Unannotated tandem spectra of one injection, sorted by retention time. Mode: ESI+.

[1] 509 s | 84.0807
| m/z | rel. int. |
|---|---|
| 56.0497 | 40 |
| 84.0807 | 100 |

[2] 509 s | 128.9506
| m/z | rel. int. |
|---|---|
| 55.0179 | 7 |
| 55.0546 | 71 |
| 57.0699 | 6 |
| 59.0493 | 9 |
| 67.0541 | 7 |
| 69.0700 | 73 |
| 70.9416 | 8 |
| 71.0489 | 36 |
| 73.0647 | 8 |
| 80.0113 | 6 |
| 80.0343 | 7 |
| 83.0491 | 11 |
| 83.0855 | 100 |
| 84.0442 | 30 |
| 84.0807 | 53 |
| 88.0755 | 25 |
| 89.0597 | 45 |
| 101.0595 | 14 |
| 111.0438 | 10 |
| 111.0803 | 44 |
| 111.9683 | 63 |
| 112.9668 | 16 |

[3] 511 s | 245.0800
| m/z | rel. int. |
|---|---|
| 70.0651 | 62 |
| 79.9085 | 5 |
| 93.0696 | 5 |
| 98.0598 | 8 |
| 105.0333 | 100 |
| 120.0807 | 74 |
| 121.1019 | 6 |
| 154.0734 | 7 |
| 157.0640 | 8 |
| 167.0339 | 29 |
| 167.0701 | 49 |
| 168.0737 | 6 |
| 172.0276 | 8 |
| 193.1205 | 6 |
| 199.0396 | 6 |
| 199.0755 | 9 |
| 209.0809 | 8 |
| 213.0543 | 6 |
| 217.1334 | 9 |
| 227.0696 | 6 |
| 245.0814 | 43 |

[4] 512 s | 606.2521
| m/z | rel. int. |
|---|---|
| 60.0289 | 6 |
| 87.9041 | 7 |
| 137.0596 | 100 |
| 138.0637 | 9 |
| 147.0439 | 13 |
| 149.0597 | 11 |
| 151.0390 | 14 |
| 151.0748 | 9 |
| 161.0602 | 18 |
| 167.0699 | 9 |
| 175.0753 | 9 |
| 179.0702 | 34 |
| 191.0699 | 28 |
| 203.0710 | 93 |
| 221.0597 | 7 |
| 221.0804 | 15 |
| 233.0816 | 9 |
| 243.2293 | 8 |
| 271.0963 | 7 |
| 273.1153 | 9 |
| 285.1113 | 10 |
| 297.1118 | 13 |

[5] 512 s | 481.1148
| m/z | rel. int. |
|---|---|
| 55.9597 | 6 |
| 102.9453 | 7 |
| 137.0596 | 100 |
| 149.0591 | 10 |
| 161.0599 | 13 |
| 167.0701 | 17 |
| 297.1122 | 17 |
| 309.1131 | 10 |
| 317.9773 | 7 |
| 377.0995 | 11 |
| 391.1132 | 14 |
| 415.1650 | 8 |

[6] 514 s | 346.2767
| m/z | rel. int. |
|---|---|
| 58.9204 | 2 |
| 75.0260 | 100 |
| 89.0417 | 2 |
| 93.0364 | 8 |
| 98.9837 | 1 |
| 117.0728 | 13 |
| 121.0650 | 1 |
| 137.0594 | 24 |
| 149.0598 | 3 |
| 151.0386 | 2 |
| 189.0541 | 2 |
| 191.0696 | 2 |
| 230.2119 | 2 |
| 242.2290 | 2 |
| 260.2403 | 2 |
| 279.0667 | 2 |
| 286.2192 | 59 |
| 287.2221 | 7 |
| 299.0912 | 6 |
| 304.2293 | 27 |
| 305.2306 | 2 |
| 311.0912 | 6 |

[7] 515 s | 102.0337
| m/z | rel. int. |
|---|---|
| 53.9030 | 2 |
| 55.0544 | 9 |
| 56.9650 | 100 |
| 58.0652 | 13 |
| 59.0493 | 3 |
| 59.0604 | 2 |
| 60.0444 | 11 |
| 61.0074 | 40 |
| 61.0397 | 9 |
| 61.0425 | 2 |
| 70.0125 | 49 |
| 70.9803 | 4 |
| 72.0804 | 3 |
| 74.0598 | 11 |
| 74.0964 | 43 |
| 79.0177 | 24 |
| 83.0490 | 4 |
| 86.0253 | 2 |

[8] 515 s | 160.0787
| m/z | rel. int. |
|---|---|
| 56.9424 | 7 |
| 72.9370 | 13 |
| 74.0420 | 12 |
| 75.0260 | 63 |
| 92.0524 | 54 |
| 93.0368 | 2 |
| 95.0855 | 9 |
| 97.9689 | 14 |
| 101.0600 | 3 |
| 105.0699 | 9 |
| 113.9636 | 70 |
| 117.0701 | 9 |
| 117.9594 | 4 |
| 118.0318 | 100 |
| 119.0311 | 2 |
| 127.0389 | 5 |
| 127.9789 | 2 |
| 128.9509 | 3 |
| 133.0645 | 34 |
| 136.0422 | 16 |
| 141.9590 | 7 |
| 160.0794 | 3 |

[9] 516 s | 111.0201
| m/z | rel. int. |
|---|---|
| 55.0544 | 4 |
| 56.9650 | 76 |
| 61.0074 | 87 |
| 67.0543 | 5 |
| 68.9933 | 6 |
| 69.0698 | 16 |
| 70.0126 | 100 |
| 72.9370 | 37 |
| 77.0201 | 4 |
| 77.9986 | 35 |
| 78.9988 | 40 |
| 79.0177 | 35 |
| 79.9965 | 24 |
| 82.9964 | 8 |
| 85.0064 | 4 |
| 87.0038 | 39 |
| 88.0041 | 48 |
| 89.0018 | 17 |
| 90.9475 | 7 |
| 93.0700 | 8 |
| 97.9535 | 4 |
| 98.9616 | 4 |

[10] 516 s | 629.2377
| m/z | rel. int. |
|---|---|
| 60.9712 | 6 |
| 85.8665 | 4 |
| 85.8717 | 6 |
| 137.0596 | 100 |
| 149.0593 | 7 |
| 151.0754 | 6 |
| 167.0698 | 6 |
| 169.7986 | 6 |
| 177.0539 | 6 |
| 191.0708 | 6 |
| 265.0867 | 12 |
| 269.1092 | 5 |
| 271.0962 | 23 |
| 277.0847 | 8 |
| 283.0968 | 7 |
| 297.1116 | 13 |
| 326.3500 | 5 |
| 333.1154 | 6 |

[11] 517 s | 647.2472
| m/z | rel. int. |
|---|---|
| 97.0282 | 26 |
| 119.0488 | 5 |
| 137.0596 | 46 |
| 149.0593 | 12 |
| 151.0742 | 3 |
| 153.0540 | 4 |
| 161.0583 | 3 |
| 163.0746 | 4 |
| 167.0698 | 5 |
| 175.0750 | 3 |
| 183.0804 | 16 |
| 193.0654 | 4 |
| 211.0746 | 24 |
| 221.0597 | 15 |
| 239.0708 | 4 |
| 241.0852 | 5 |
| 259.0964 | 15 |
| 265.0857 | 11 |
| 271.0957 | 100 |
| 272.0998 | 10 |
| 277.0854 | 5 |
| 297.1132 | 5 |

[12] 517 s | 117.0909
| m/z | rel. int. |
|---|---|
| 56.9648 | 2 |
| 58.0653 | 3 |
| 59.0493 | 36 |
| 70.0650 | 10 |
| 71.0490 | 2 |
| 72.0442 | 3 |
| 72.0807 | 8 |
| 73.0647 | 7 |
| 75.0260 | 100 |
| 76.0255 | 4 |
| 77.0226 | 2 |
| 88.0756 | 23 |
| 89.0416 | 6 |
| 89.0596 | 23 |
| 92.0524 | 2 |
| 93.0365 | 9 |
| 100.1118 | 7 |
| 117.0909 | 9 |

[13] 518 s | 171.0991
| m/z | rel. int. |
|---|---|
| 69.0697 | 24 |
| 72.0442 | 19 |
| 72.9367 | 19 |
| 83.0491 | 10 |
| 88.9523 | 9 |
| 89.0708 | 24 |
| 89.9397 | 20 |
| 93.0698 | 11 |
| 107.0852 | 26 |
| 109.1011 | 8 |
| 111.0439 | 24 |
| 111.0803 | 10 |
| 112.9558 | 17 |
| 125.0961 | 18 |
| 128.9506 | 25 |
| 129.9586 | 7 |
| 130.0081 | 36 |
| 130.9664 | 100 |
| 135.1166 | 11 |
| 139.0386 | 52 |
| 153.1276 | 7 |
| 171.0993 | 48 |

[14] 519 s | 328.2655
| m/z | rel. int. |
|---|---|
| 75.0260 | 71 |
| 98.9840 | 100 |
| 117.0725 | 5 |
| 137.0596 | 16 |
| 165.0545 | 5 |
| 219.0239 | 5 |
| 269.0806 | 8 |
| 286.2201 | 8 |
| 297.0759 | 6 |
| 307.2448 | 4 |

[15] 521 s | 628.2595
| m/z | rel. int. |
|---|---|
| 57.0335 | 3 |
| 71.0491 | 25 |
| 83.0491 | 3 |
| 85.0283 | 30 |
| 97.0284 | 1 |
| 99.0437 | 1 |
| 121.0649 | 5 |
| 129.0546 | 7 |
| 137.0596 | 3 |
| 146.0810 | 1 |
| 147.0444 | 1 |
| 149.0596 | 100 |
| 150.0632 | 3 |
| 161.0597 | 9 |
| 167.0701 | 13 |
| 173.0598 | 2 |
| 193.0859 | 3 |

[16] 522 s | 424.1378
| m/z | rel. int. |
|---|---|
| 68.0042 | 5 |
| 110.9251 | 5 |
| 137.0592 | 11 |
| 149.0592 | 6 |
| 151.0390 | 6 |
| 161.0604 | 7 |
| 167.0701 | 35 |
| 181.0492 | 7 |
| 231.0516 | 6 |
| 253.0851 | 6 |
| 270.0758 | 100 |
| 270.1039 | 8 |
| 271.0799 | 9 |
| 274.9268 | 5 |
| 394.0926 | 35 |
| 395.0971 | 7 |
| 405.8809 | 6 |
| 424.1385 | 83 |

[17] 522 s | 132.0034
| m/z | rel. int. |
|---|---|
| 70.0124 | 4 |
| 72.9370 | 51 |
| 73.0648 | 17 |
| 75.0261 | 21 |
| 78.9989 | 34 |
| 79.9967 | 17 |
| 83.9966 | 5 |
| 84.9943 | 3 |
| 86.0598 | 3 |
| 87.0439 | 10 |
| 88.0042 | 47 |
| 89.0019 | 20 |
| 91.0543 | 4 |
| 98.9613 | 9 |
| 100.9564 | 2 |
| 103.0540 | 12 |
| 105.0699 | 28 |
| 113.9635 | 44 |
| 115.9639 | 100 |
| 117.9593 | 38 |
| 127.9639 | 3 |
| 129.9796 | 4 |

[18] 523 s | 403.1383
| m/z | rel. int. |
|---|---|
| 79.9806 | 5 |
| 131.0490 | 22 |
| 137.0599 | 9 |
| 149.0232 | 7 |
| 167.0702 | 10 |
| 179.0338 | 12 |
| 203.0340 | 11 |
| 229.0861 | 7 |
| 233.0444 | 15 |
| 237.0748 | 10 |
| 253.0845 | 10 |
| 269.0798 | 26 |
| 283.0952 | 29 |
| 285.0751 | 100 |
| 286.0776 | 10 |
| 307.0963 | 9 |
| 341.8618 | 6 |

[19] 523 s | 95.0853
| m/z | rel. int. |
|---|---|
| 67.0541 | 100 |
| 95.0854 | 97 |

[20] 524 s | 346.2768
| m/z | rel. int. |
|---|---|
| 75.0260 | 100 |
| 76.0255 | 2 |
| 89.0415 | 3 |
| 93.0364 | 8 |
| 117.0730 | 15 |
| 137.0599 | 15 |
| 147.0437 | 2 |
| 149.0593 | 5 |
| 161.0596 | 2 |
| 167.0708 | 2 |
| 230.2110 | 6 |
| 242.2303 | 3 |
| 260.2404 | 2 |
| 269.0811 | 2 |
| 279.0649 | 2 |
| 286.2190 | 59 |
| 287.2220 | 8 |
| 299.0912 | 3 |
| 304.2290 | 22 |
| 305.2296 | 2 |
| 311.0917 | 2 |
| 318.2445 | 2 |

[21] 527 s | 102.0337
| m/z | rel. int. |
|---|---|
| 55.0543 | 10 |
| 56.9651 | 100 |
| 58.0652 | 11 |
| 59.0491 | 3 |
| 59.0605 | 4 |
| 60.0360 | 2 |
| 60.0444 | 11 |
| 61.0074 | 25 |
| 61.0283 | 3 |
| 61.0397 | 12 |
| 70.0126 | 32 |
| 70.1021 | 2 |
| 70.9805 | 4 |
| 71.9055 | 2 |
| 72.0806 | 8 |
| 74.0599 | 10 |
| 74.0964 | 44 |
| 79.0177 | 24 |
| 83.0489 | 5 |
| 86.0253 | 4 |

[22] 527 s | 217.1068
| m/z | rel. int. |
|---|---|
| 55.0545 | 4 |
| 69.0698 | 9 |
| 83.0491 | 22 |
| 89.0594 | 4 |
| 101.0597 | 11 |
| 111.0440 | 52 |
| 111.1164 | 5 |
| 112.0476 | 2 |
| 115.0386 | 2 |
| 129.0540 | 2 |
| 143.0335 | 10 |
| 153.0181 | 63 |
| 154.0210 | 4 |
| 155.0701 | 100 |
| 156.0734 | 7 |
| 171.0439 | 10 |
| 173.0807 | 87 |
| 174.0837 | 5 |
| 199.0387 | 78 |
| 199.0965 | 9 |
| 200.0427 | 10 |
| 217.1063 | 70 |

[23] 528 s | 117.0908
| m/z | rel. int. |
|---|---|
| 58.0652 | 5 |
| 59.0493 | 41 |
| 62.9899 | 2 |
| 70.0649 | 10 |
| 72.0442 | 13 |
| 72.0806 | 5 |
| 73.0647 | 9 |
| 75.0260 | 100 |
| 76.0255 | 3 |
| 88.0755 | 32 |
| 89.0594 | 24 |
| 92.0525 | 8 |
| 93.0366 | 9 |
| 100.1120 | 5 |
| 117.0910 | 12 |

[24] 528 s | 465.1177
| m/z | rel. int. |
|---|---|
| 90.0644 | 1 |
| 137.0597 | 2 |
| 139.0387 | 2 |
| 149.0597 | 5 |
| 154.0623 | 100 |
| 155.0658 | 12 |
| 167.0700 | 7 |
| 193.0856 | 3 |
| 203.9237 | 1 |
| 259.0983 | 2 |
| 271.0944 | 3 |
| 332.1047 | 5 |
| 333.1104 | 2 |
| 361.1064 | 6 |
| 375.1242 | 10 |
| 403.1199 | 3 |
| 405.0972 | 6 |
| 465.1165 | 9 |

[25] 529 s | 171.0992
| m/z | rel. int. |
|---|---|
| 69.0698 | 43 |
| 72.0443 | 34 |
| 72.9369 | 14 |
| 83.0854 | 31 |
| 89.0708 | 34 |
| 89.9399 | 25 |
| 93.0702 | 20 |
| 95.0855 | 14 |
| 97.0649 | 13 |
| 107.0855 | 15 |
| 109.1010 | 13 |
| 111.0440 | 36 |
| 111.0803 | 27 |
| 112.9556 | 15 |
| 125.0955 | 23 |
| 128.9507 | 39 |
| 129.9587 | 15 |
| 130.0075 | 50 |
| 130.9663 | 100 |
| 139.0386 | 57 |
| 153.0910 | 27 |
| 171.0993 | 72 |

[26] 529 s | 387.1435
| m/z | rel. int. |
|---|---|
| 85.9170 | 4 |
| 107.0491 | 8 |
| 133.0645 | 100 |
| 134.0672 | 5 |
| 147.0439 | 69 |
| 149.0597 | 4 |
| 161.0594 | 7 |
| 167.0698 | 5 |
| 189.0547 | 21 |
| 207.0637 | 4 |
| 214.9536 | 5 |
| 215.0694 | 4 |
| 252.0884 | 4 |
| 255.1015 | 20 |
| 279.1019 | 22 |
| 309.1107 | 6 |

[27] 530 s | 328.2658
| m/z | rel. int. |
|---|---|
| 75.0259 | 88 |
| 93.0366 | 5 |
| 98.9840 | 100 |
| 107.0489 | 3 |
| 117.0729 | 5 |
| 131.0493 | 4 |
| 131.1658 | 4 |
| 137.0597 | 7 |
| 157.8254 | 3 |
| 200.9835 | 4 |
| 279.0646 | 17 |
| 283.0971 | 5 |
| 286.2190 | 8 |
| 311.0898 | 30 |

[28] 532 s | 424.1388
| m/z | rel. int. |
|---|---|
| 123.0435 | 7 |
| 124.0474 | 2 |
| 133.0645 | 17 |
| 134.0678 | 13 |
| 137.0599 | 2 |
| 147.0441 | 9 |
| 148.0477 | 5 |
| 155.0697 | 5 |
| 165.0546 | 6 |
| 167.0698 | 10 |
| 181.0495 | 6 |
| 189.0548 | 3 |
| 231.0511 | 5 |
| 245.0674 | 5 |
| 257.0672 | 3 |
| 270.0759 | 77 |
| 271.0807 | 6 |
| 394.0919 | 53 |
| 395.0978 | 6 |
| 408.1055 | 5 |
| 409.1155 | 13 |
| 424.1392 | 100 |

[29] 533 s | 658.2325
| m/z | rel. int. |
|---|---|
| 93.0333 | 2 |
| 97.0283 | 51 |
| 137.0594 | 1 |
| 147.0438 | 3 |
| 149.0232 | 11 |
| 151.0387 | 2 |
| 155.0699 | 3 |
| 167.0336 | 39 |
| 175.0386 | 18 |
| 181.0497 | 3 |
| 207.0648 | 100 |
| 208.0687 | 5 |
| 215.0699 | 2 |
| 219.0651 | 6 |
| 219.1017 | 5 |
| 229.0852 | 6 |
| 243.0652 | 3 |
| 247.0971 | 5 |
| 257.0806 | 8 |
| 275.0907 | 22 |
| 303.0858 | 5 |
| 321.0951 | 7 |

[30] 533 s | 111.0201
| m/z | rel. int. |
|---|---|
| 55.0180 | 5 |
| 55.0544 | 7 |
| 56.9650 | 90 |
| 61.0075 | 65 |
| 68.9933 | 8 |
| 69.0697 | 10 |
| 70.0126 | 100 |
| 72.9371 | 39 |
| 77.9987 | 42 |
| 78.9989 | 46 |
| 79.0177 | 46 |
| 79.9965 | 9 |
| 83.0489 | 7 |
| 87.0039 | 40 |
| 88.0043 | 46 |
| 89.0018 | 10 |
| 90.9475 | 20 |
| 91.0541 | 8 |
| 93.0697 | 11 |
| 98.9610 | 7 |
| 99.9489 | 5 |
| 100.9566 | 5 |

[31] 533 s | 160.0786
| m/z | rel. int. |
|---|---|
| 56.9423 | 4 |
| 72.9369 | 12 |
| 74.0419 | 16 |
| 75.0260 | 59 |
| 81.0697 | 3 |
| 92.0526 | 55 |
| 95.0853 | 4 |
| 97.9688 | 12 |
| 101.0595 | 11 |
| 103.0540 | 3 |
| 105.0697 | 7 |
| 113.9634 | 64 |
| 114.0918 | 3 |
| 117.0696 | 5 |
| 117.9596 | 5 |
| 118.0317 | 100 |
| 127.0391 | 7 |
| 131.0490 | 7 |
| 133.0646 | 63 |
| 136.0422 | 18 |
| 141.9586 | 5 |
| 160.0781 | 4 |

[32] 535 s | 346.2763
| m/z | rel. int. |
|---|---|
| 75.0259 | 100 |
| 89.0415 | 2 |
| 93.0365 | 8 |
| 98.9841 | 4 |
| 107.0522 | 2 |
| 117.0727 | 12 |
| 121.0648 | 3 |
| 137.0597 | 11 |
| 149.0596 | 2 |
| 167.0705 | 3 |
| 204.2464 | 2 |
| 230.2114 | 4 |
| 239.0339 | 7 |
| 242.2296 | 3 |
| 245.1835 | 2 |
| 253.0864 | 2 |
| 271.0622 | 3 |
| 285.0757 | 8 |
| 286.0800 | 3 |
| 286.2189 | 62 |
| 287.2226 | 7 |
| 304.2292 | 30 |

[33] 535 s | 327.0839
| m/z | rel. int. |
|---|---|
| 59.0491 | 18 |
| 63.9440 | 3 |
| 75.0258 | 17 |
| 86.0960 | 18 |
| 87.0993 | 4 |
| 91.0540 | 6 |
| 98.9839 | 100 |
| 125.0597 | 3 |
| 137.0594 | 15 |
| 149.1708 | 4 |
| 154.1217 | 4 |
| 177.0538 | 4 |
| 224.8373 | 4 |
| 234.1677 | 6 |
| 251.1061 | 8 |
| 253.0855 | 4 |
| 273.9202 | 4 |
| 309.0748 | 6 |
| 317.8867 | 4 |
| 327.0795 | 40 |

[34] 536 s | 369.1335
| m/z | rel. int. |
|---|---|
| 63.9955 | 5 |
| 67.0842 | 5 |
| 80.0462 | 7 |
| 80.0716 | 6 |
| 97.0282 | 8 |
| 107.0492 | 6 |
| 119.0499 | 5 |
| 133.0646 | 100 |
| 147.0438 | 10 |
| 149.0592 | 6 |
| 167.0697 | 9 |
| 175.0389 | 22 |
| 185.0591 | 6 |
| 189.0544 | 34 |
| 207.0654 | 21 |
| 219.0641 | 8 |
| 227.0724 | 6 |
| 231.0644 | 6 |
| 255.1012 | 7 |
| 279.1009 | 32 |
| 291.0617 | 8 |
| 327.0773 | 10 |

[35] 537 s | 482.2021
| m/z | rel. int. |
|---|---|
| 85.0282 | 3 |
| 97.0282 | 1 |
| 121.0646 | 7 |
| 133.0646 | 1 |
| 137.0595 | 12 |
| 138.0626 | 1 |
| 149.0594 | 100 |
| 150.0629 | 4 |
| 161.0594 | 18 |
| 167.0699 | 2 |
| 193.0856 | 4 |
| 265.0853 | 1 |
| 285.1122 | 2 |
| 297.1115 | 1 |

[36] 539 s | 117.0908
| m/z | rel. int. |
|---|---|
| 58.0652 | 6 |
| 59.0493 | 45 |
| 59.0730 | 3 |
| 70.0650 | 13 |
| 72.0443 | 5 |
| 72.0807 | 12 |
| 73.0647 | 13 |
| 74.0962 | 3 |
| 75.0260 | 100 |
| 76.0256 | 4 |
| 88.0756 | 37 |
| 89.0594 | 31 |
| 92.0524 | 4 |
| 93.0363 | 14 |
| 100.1124 | 4 |
| 109.0451 | 4 |
| 117.0910 | 23 |

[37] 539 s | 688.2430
| m/z | rel. int. |
|---|---|
| 93.0332 | 2 |
| 97.0283 | 49 |
| 139.0388 | 3 |
| 149.0233 | 12 |
| 155.0697 | 2 |
| 167.0336 | 48 |
| 171.0649 | 4 |
| 175.0387 | 18 |
| 181.0493 | 4 |
| 207.0648 | 100 |
| 208.0683 | 6 |
| 215.0699 | 4 |
| 219.0649 | 4 |
| 219.1015 | 5 |
| 229.0854 | 5 |
| 243.0647 | 3 |
| 247.0967 | 6 |
| 257.0802 | 11 |
| 275.0907 | 29 |
| 276.0947 | 3 |
| 303.0862 | 5 |
| 321.0956 | 11 |

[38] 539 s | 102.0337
| m/z | rel. int. |
|---|---|
| 55.0544 | 6 |
| 56.9650 | 100 |
| 58.0652 | 19 |
| 59.0493 | 5 |
| 59.0603 | 8 |
| 60.0444 | 17 |
| 61.0074 | 34 |
| 61.0396 | 16 |
| 70.0126 | 42 |
| 70.9804 | 4 |
| 72.0804 | 6 |
| 74.0598 | 16 |
| 74.0963 | 80 |
| 78.1060 | 3 |
| 79.0176 | 27 |
| 83.0489 | 5 |
| 85.0283 | 6 |

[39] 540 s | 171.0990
| m/z | rel. int. |
|---|---|
| 69.0697 | 64 |
| 72.0442 | 56 |
| 72.9367 | 19 |
| 81.0695 | 18 |
| 83.0853 | 38 |
| 88.9524 | 17 |
| 89.0707 | 79 |
| 89.9397 | 17 |
| 93.0696 | 21 |
| 95.0856 | 17 |
| 97.0644 | 19 |
| 107.0851 | 43 |
| 111.0435 | 18 |
| 111.0803 | 20 |
| 125.0952 | 22 |
| 128.9507 | 45 |
| 130.0075 | 43 |
| 130.9664 | 100 |
| 135.1167 | 16 |
| 139.0386 | 51 |
| 153.0908 | 18 |
| 171.0989 | 76 |

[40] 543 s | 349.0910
| m/z | rel. int. |
|---|---|
| 77.0227 | 5 |
| 107.0488 | 6 |
| 149.0593 | 7 |
| 151.0387 | 100 |
| 153.0542 | 10 |
| 154.0625 | 21 |
| 165.0535 | 7 |
| 167.0704 | 18 |
| 177.0547 | 28 |
| 179.0339 | 6 |
| 179.0727 | 5 |
| 181.0489 | 40 |
| 227.0707 | 5 |
| 227.1063 | 5 |
| 231.0248 | 22 |
| 259.0958 | 7 |
| 271.0967 | 6 |
| 291.8562 | 5 |

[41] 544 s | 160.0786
| m/z | rel. int. |
|---|---|
| 72.9369 | 15 |
| 74.0419 | 7 |
| 75.0260 | 68 |
| 76.9326 | 3 |
| 92.0525 | 50 |
| 95.0853 | 6 |
| 97.9682 | 8 |
| 101.0595 | 13 |
| 105.0698 | 17 |
| 113.9635 | 58 |
| 117.0697 | 7 |
| 117.9594 | 7 |
| 118.0317 | 100 |
| 133.0645 | 62 |
| 136.0421 | 21 |

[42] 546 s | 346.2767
| m/z | rel. int. |
|---|---|
| 75.0260 | 100 |
| 76.0253 | 2 |
| 89.0414 | 3 |
| 91.0540 | 2 |
| 93.0365 | 7 |
| 97.0286 | 2 |
| 98.9840 | 2 |
| 117.0728 | 15 |
| 121.0294 | 1 |
| 137.0591 | 6 |
| 167.0700 | 9 |
| 177.0552 | 2 |
| 193.0850 | 2 |
| 230.2115 | 5 |
| 242.2298 | 3 |
| 256.7442 | 2 |
| 271.0596 | 2 |
| 285.0766 | 1 |
| 286.2191 | 65 |
| 287.2223 | 6 |
| 304.2303 | 30 |
| 305.2316 | 2 |

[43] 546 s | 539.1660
| m/z | rel. int. |
|---|---|
| 81.8732 | 5 |
| 97.0283 | 34 |
| 107.0751 | 5 |
| 132.8771 | 7 |
| 137.0589 | 12 |
| 151.0387 | 40 |
| 153.0544 | 6 |
| 199.1197 | 7 |
| 223.0748 | 100 |
| 243.0649 | 47 |
| 244.0676 | 50 |
| 251.0705 | 30 |
| 252.0722 | 7 |
| 255.1013 | 54 |
| 262.1382 | 6 |
| 265.0867 | 11 |
| 271.0961 | 10 |
| 283.0953 | 70 |
| 299.0934 | 8 |
| 343.2494 | 6 |
| 411.2170 | 6 |

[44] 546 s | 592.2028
| m/z | rel. int. |
|---|---|
| 123.0441 | 6 |
| 135.0437 | 6 |
| 137.0597 | 21 |
| 149.0596 | 7 |
| 153.0548 | 21 |
| 155.0703 | 40 |
| 167.0701 | 42 |
| 179.0709 | 7 |
| 181.0497 | 8 |
| 183.0649 | 19 |
| 197.0810 | 10 |
| 201.0542 | 100 |
| 205.7853 | 6 |
| 213.0546 | 89 |
| 303.0657 | 35 |
| 320.0664 | 7 |
| 331.1179 | 7 |
| 335.0901 | 98 |
| 336.0945 | 7 |
| 355.1165 | 10 |
| 366.1090 | 11 |
| 367.1174 | 41 |

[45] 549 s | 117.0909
| m/z | rel. int. |
|---|---|
| 58.0651 | 7 |
| 59.0493 | 63 |
| 69.9213 | 3 |
| 70.0650 | 14 |
| 72.0443 | 7 |
| 72.0806 | 17 |
| 73.0277 | 4 |
| 73.0647 | 7 |
| 75.0260 | 100 |
| 76.0256 | 4 |
| 80.0616 | 3 |
| 80.0872 | 3 |
| 88.0756 | 38 |
| 89.0596 | 40 |
| 92.0527 | 5 |
| 93.0367 | 8 |
| 100.1116 | 7 |
| 109.0125 | 3 |
| 117.0908 | 26 |

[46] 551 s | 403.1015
| m/z | rel. int. |
|---|---|
| 107.0490 | 3 |
| 115.1308 | 3 |
| 137.0600 | 3 |
| 145.0646 | 4 |
| 179.8792 | 3 |
| 181.0480 | 3 |
| 191.0970 | 3 |
| 207.0647 | 6 |
| 213.0910 | 4 |
| 219.0654 | 3 |
| 227.0702 | 15 |
| 237.0541 | 100 |
| 238.0597 | 11 |
| 238.9526 | 3 |
| 241.0858 | 17 |
| 257.0806 | 4 |
| 269.0802 | 95 |
| 270.0836 | 10 |
| 326.9484 | 3 |

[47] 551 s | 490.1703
| m/z | rel. int. |
|---|---|
| 72.0648 | 3 |
| 93.0336 | 3 |
| 114.0860 | 3 |
| 137.0595 | 100 |
| 151.0387 | 35 |
| 163.0752 | 7 |
| 187.0751 | 22 |
| 189.0547 | 4 |
| 215.0696 | 44 |
| 240.8305 | 3 |
| 257.0605 | 4 |
| 261.0898 | 7 |
| 269.0805 | 5 |
| 273.0391 | 7 |
| 289.0858 | 20 |
| 307.0956 | 8 |
| 321.1113 | 80 |
| 322.1151 | 6 |
| 323.0902 | 4 |
| 339.1223 | 7 |

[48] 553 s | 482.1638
| m/z | rel. int. |
|---|---|
| 133.0648 | 12 |
| 137.0596 | 100 |
| 138.0628 | 11 |
| 147.0439 | 33 |
| 149.0595 | 13 |
| 161.0595 | 60 |
| 167.0701 | 20 |
| 177.0541 | 12 |
| 181.0860 | 11 |
| 191.0693 | 9 |
| 192.0774 | 13 |
| 193.0857 | 42 |
| 201.0546 | 31 |
| 209.0805 | 12 |
| 210.0879 | 9 |
| 217.0492 | 59 |
| 235.0589 | 13 |
| 245.0443 | 41 |
| 263.0547 | 26 |
| 265.0857 | 11 |
| 285.1122 | 10 |
| 297.1125 | 11 |

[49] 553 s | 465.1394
| m/z | rel. int. |
|---|---|
| 133.0647 | 15 |
| 137.0596 | 13 |
| 147.0440 | 80 |
| 149.0596 | 8 |
| 161.0594 | 86 |
| 167.0703 | 36 |
| 177.0546 | 14 |
| 179.0705 | 6 |
| 180.0780 | 6 |
| 181.0861 | 7 |
| 182.0920 | 5 |
| 191.0694 | 6 |
| 192.0782 | 15 |
| 193.0861 | 20 |
| 201.0546 | 79 |
| 209.0816 | 5 |
| 217.0494 | 100 |
| 227.0336 | 5 |
| 235.0606 | 6 |
| 245.0443 | 51 |
| 263.0549 | 19 |
| 277.0869 | 6 |

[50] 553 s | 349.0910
| m/z | rel. int. |
|---|---|
| 68.0225 | 2 |
| 75.0260 | 3 |
| 77.0227 | 4 |
| 95.0495 | 3 |
| 121.0279 | 20 |
| 123.0445 | 4 |
| 137.0233 | 39 |
| 137.0594 | 4 |
| 151.0390 | 21 |
| 153.0538 | 4 |
| 154.0623 | 6 |
| 181.0492 | 100 |
| 183.0650 | 4 |
| 199.0752 | 5 |
| 201.0573 | 3 |
| 227.0710 | 13 |
| 255.0650 | 11 |
| 259.0972 | 10 |
| 283.0589 | 4 |
| 287.0911 | 30 |
| 291.0859 | 29 |

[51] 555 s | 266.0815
| m/z | rel. int. |
|---|---|
| 62.9068 | 3 |
| 87.0444 | 4 |
| 97.0283 | 17 |
| 98.9839 | 8 |
| 100.0506 | 4 |
| 111.0807 | 4 |
| 151.0383 | 4 |
| 173.9751 | 4 |
| 177.0907 | 24 |
| 181.0492 | 8 |
| 207.0652 | 5 |
| 208.9311 | 5 |
| 219.0652 | 5 |
| 225.0545 | 9 |
| 238.0862 | 100 |
| 239.0681 | 5 |
| 247.0592 | 42 |
| 248.0628 | 8 |
| 251.0568 | 29 |
| 266.0802 | 57 |

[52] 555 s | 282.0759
| m/z | rel. int. |
|---|---|
| 97.0284 | 12 |
| 137.0595 | 1 |
| 149.0229 | 2 |
| 150.0266 | 4 |
| 151.0281 | 3 |
| 151.0388 | 6 |
| 152.0467 | 1 |
| 157.0643 | 1 |
| 169.1010 | 1 |
| 192.9124 | 1 |
| 223.0747 | 1 |
| 226.0193 | 1 |
| 235.0594 | 5 |
| 237.0539 | 3 |
| 251.0558 | 2 |
| 254.0797 | 8 |
| 255.0646 | 12 |
| 263.0565 | 2 |
| 265.0724 | 2 |
| 266.0780 | 1 |
| 267.0527 | 6 |
| 282.0755 | 100 |

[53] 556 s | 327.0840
| m/z | rel. int. |
|---|---|
| 75.0259 | 22 |
| 91.0541 | 6 |
| 98.9840 | 100 |
| 107.0493 | 22 |
| 121.0282 | 6 |
| 121.0647 | 7 |
| 137.0603 | 7 |
| 149.0595 | 7 |
| 151.0389 | 17 |
| 161.0591 | 7 |
| 175.0751 | 14 |
| 177.0543 | 7 |
| 203.0705 | 7 |
| 221.0805 | 7 |
| 233.0388 | 6 |
| 243.0647 | 7 |
| 247.0961 | 6 |
| 266.0553 | 17 |
| 281.0812 | 8 |
| 299.1266 | 8 |
| 309.0729 | 9 |
| 327.0798 | 89 |

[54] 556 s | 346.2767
| m/z | rel. int. |
|---|---|
| 75.0260 | 100 |
| 93.0368 | 8 |
| 117.0728 | 16 |
| 121.0286 | 2 |
| 121.0646 | 2 |
| 131.0491 | 3 |
| 137.0603 | 3 |
| 147.0448 | 3 |
| 149.0597 | 3 |
| 151.0396 | 2 |
| 161.0601 | 4 |
| 167.0706 | 2 |
| 179.0710 | 3 |
| 181.0495 | 3 |
| 230.2116 | 6 |
| 241.0867 | 2 |
| 242.2301 | 3 |
| 269.0812 | 3 |
| 286.2194 | 63 |
| 287.2229 | 6 |
| 304.2299 | 26 |
| 305.2332 | 3 |

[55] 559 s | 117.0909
| m/z | rel. int. |
|---|---|
| 56.9648 | 5 |
| 58.0653 | 6 |
| 59.0493 | 58 |
| 62.0105 | 3 |
| 65.0173 | 4 |
| 70.0650 | 16 |
| 72.0444 | 8 |
| 72.0807 | 17 |
| 73.0647 | 9 |
| 74.0965 | 4 |
| 75.0260 | 100 |
| 76.0254 | 5 |
| 77.0222 | 3 |
| 79.0186 | 4 |
| 88.0756 | 56 |
| 89.0595 | 45 |
| 93.0366 | 5 |
| 100.1116 | 5 |
| 108.9348 | 4 |
| 115.0539 | 9 |
| 117.0910 | 24 |

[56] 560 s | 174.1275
| m/z | rel. int. |
|---|---|
| 63.9000 | 4 |
| 67.0542 | 8 |
| 83.0490 | 11 |
| 97.0650 | 7 |
| 102.9035 | 4 |
| 104.0079 | 7 |
| 109.1010 | 21 |
| 111.0441 | 8 |
| 122.0192 | 6 |
| 132.0038 | 55 |
| 132.0807 | 8 |
| 133.0645 | 8 |
| 147.0804 | 6 |
| 150.0142 | 8 |
| 155.0695 | 6 |
| 158.0709 | 7 |
| 174.1272 | 100 |

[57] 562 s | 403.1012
| m/z | rel. int. |
|---|---|
| 70.9824 | 4 |
| 85.0667 | 4 |
| 88.8612 | 5 |
| 109.9820 | 5 |
| 149.0597 | 5 |
| 155.0692 | 5 |
| 161.0597 | 10 |
| 209.0612 | 6 |
| 227.0701 | 11 |
| 237.0543 | 100 |
| 241.0848 | 10 |
| 269.0798 | 62 |
| 393.4518 | 5 |

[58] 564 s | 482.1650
| m/z | rel. int. |
|---|---|
| 123.0441 | 15 |
| 133.0648 | 8 |
| 137.0591 | 23 |
| 147.0440 | 32 |
| 149.0599 | 12 |
| 155.0701 | 17 |
| 161.0594 | 30 |
| 167.0701 | 16 |
| 177.0542 | 8 |
| 179.0704 | 8 |
| 180.0779 | 12 |
| 181.0862 | 8 |
| 191.0703 | 13 |
| 192.0780 | 16 |
| 193.0859 | 20 |
| 201.0544 | 44 |
| 209.0802 | 7 |
| 210.0890 | 9 |
| 217.0492 | 100 |
| 235.0597 | 10 |
| 245.0442 | 72 |
| 263.0546 | 30 |

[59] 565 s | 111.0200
| m/z | rel. int. |
|---|---|
| 51.9584 | 6 |
| 55.0543 | 15 |
| 56.9651 | 92 |
| 61.0074 | 89 |
| 68.9934 | 8 |
| 69.0696 | 17 |
| 70.0125 | 100 |
| 70.0651 | 7 |
| 72.9370 | 66 |
| 77.9985 | 61 |
| 78.9989 | 61 |
| 79.0177 | 17 |
| 79.9964 | 12 |
| 87.0038 | 39 |
| 88.0040 | 77 |
| 89.0018 | 13 |
| 90.9475 | 14 |
| 91.0539 | 10 |
| 93.0698 | 15 |

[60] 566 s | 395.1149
| m/z | rel. int. |
|---|---|
| 93.0333 | 2 |
| 119.0491 | 2 |
| 121.0648 | 11 |
| 131.0492 | 2 |
| 139.0387 | 2 |
| 147.0443 | 10 |
| 148.0519 | 34 |
| 149.0597 | 100 |
| 150.0631 | 16 |
| 151.0217 | 2 |
| 153.0544 | 5 |
| 154.0625 | 60 |
| 155.0667 | 2 |
| 161.0593 | 12 |
| 162.0675 | 2 |
| 163.0388 | 14 |
| 167.0705 | 7 |
| 179.0162 | 7 |
| 195.0112 | 9 |
| 241.0517 | 3 |
| 253.0851 | 1 |
| 377.1002 | 1 |

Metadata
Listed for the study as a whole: Bacteria, Fungi
Instrument: Q Exactive Plus
Material: wood shavings extract
Extract: 50% methanol soak
Method: reverse phase LC-MS/MS, Q Exactive Plus
Data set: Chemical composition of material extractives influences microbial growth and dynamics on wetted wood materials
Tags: metabolomics, built environment, wood
